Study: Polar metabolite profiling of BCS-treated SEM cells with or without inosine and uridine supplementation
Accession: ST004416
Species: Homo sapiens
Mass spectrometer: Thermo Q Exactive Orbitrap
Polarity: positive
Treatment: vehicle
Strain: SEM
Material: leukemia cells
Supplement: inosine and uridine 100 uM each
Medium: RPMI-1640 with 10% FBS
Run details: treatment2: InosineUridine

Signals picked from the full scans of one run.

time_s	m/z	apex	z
121	838.627	1.4e6	-
121	724.526	1.4e6	-
121	753.560	1.3e6	1
121	534.356	1.1e6	-
122	446.992	5.5e6	-
122	750.540	1.2e6	-
124	788.613	2.5e7	1
124	761.586	2.3e7	-
124	768.551	4.7e6	1
124	746.568	4.6e6	1
124	734.566	4.6e6	1
124	862.624	1.2e6	1
124	468.959	1.2e6	3
124	84.620	1.1e6	-
124	87.623	1.0e6	-
125	716.434	6.9e6	2
125	796.619	3.2e6	1
125	760.961	3.0e6	-
125	752.556	2.8e6	-
125	782.472	2.5e6	2
125	524.371	2.5e6	1
125	747.608	2.4e6	1
125	868.509	1.8e6	-
125	804.988	1.8e6	-
125	744.589	1.7e6	1
125	866.035	1.7e6	1
125	557.011	1.6e6	3
125	813.681	1.3e6	1
125	745.556	1.2e6	-
125	769.591	1.2e6	-
125	716.557	1.1e6	-
126	376.259	5.6e6	1
126	149.023	3.2e6	-
126	445.035	1.4e6	-
126	571.686	1.4e6	-
126	509.312	1.2e6	-
127	393.285	1.3e7	1
127	650.395	1.1e7	2
127	470.068	9.8e6	1
127	694.922	6.5e6	1
